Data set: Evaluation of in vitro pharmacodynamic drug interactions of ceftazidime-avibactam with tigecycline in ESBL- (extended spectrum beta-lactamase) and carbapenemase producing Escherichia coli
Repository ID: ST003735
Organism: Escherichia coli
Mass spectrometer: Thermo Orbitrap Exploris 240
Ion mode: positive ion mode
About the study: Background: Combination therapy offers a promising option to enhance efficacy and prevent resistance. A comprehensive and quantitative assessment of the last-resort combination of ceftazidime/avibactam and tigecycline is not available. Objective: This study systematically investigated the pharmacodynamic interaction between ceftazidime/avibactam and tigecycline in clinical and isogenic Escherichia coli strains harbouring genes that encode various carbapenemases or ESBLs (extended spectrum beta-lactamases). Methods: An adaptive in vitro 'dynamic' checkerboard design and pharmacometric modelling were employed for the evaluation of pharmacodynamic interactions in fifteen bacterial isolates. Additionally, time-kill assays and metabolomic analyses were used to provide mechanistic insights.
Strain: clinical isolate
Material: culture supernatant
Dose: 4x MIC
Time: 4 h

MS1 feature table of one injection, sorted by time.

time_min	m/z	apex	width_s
17.56	181.0970	9.5e4	56
17.56	587.5479	3.2e4	44
17.58	707.4899	4.9e4	31
17.59	244.1735	3.8e4	55
17.61	132.0654	9.3e5	9
17.61	739.8853	4.8e4	8
17.62	84.0806	2.9e5	4
17.64	116.0721	2.7e5	4
17.64	179.0926	3.1e4	31
17.65	116.0690	2.5e5	7
17.65	134.0711	3.8e4	15
17.65	122.0710	3.6e4	11
17.67	190.1437	3.3e4	50
17.67	152.0817	3.0e4	99
17.68	130.0861	5.4e5	51
17.68	797.9272	3.5e4	15
17.68	778.9150	3.5e4	15
17.72	195.0875	3.0e4	23
17.73	817.9431	4.8e4	18
17.73	779.2492	4.4e4	6
17.73	228.4189	4.0e4	12
17.75	817.2741	4.3e4	10
17.75	836.6222	3.9e4	22
17.75	178.1225	3.3e4	107
17.75	147.0811	3.2e4	31
17.76	122.0775	9.0e4	6
17.76	856.6380	5.0e4	16
17.78	875.9860	5.2e4	10
17.78	122.0711	4.0e4	8
17.79	132.0654	9.0e5	6
17.79	74.0600	5.5e5	10
17.79	855.9690	6.0e4	15
17.81	100.0756	5.7e5	12
17.81	646.7361	3.1e4	15
17.84	778.5800	3.0e4	14
17.85	122.0710	3.8e4	10
17.85	876.3194	3.2e4	10
17.85	661.4976	2.9e4	11
17.87	856.3041	5.7e4	18
17.87	875.6511	5.7e4	21
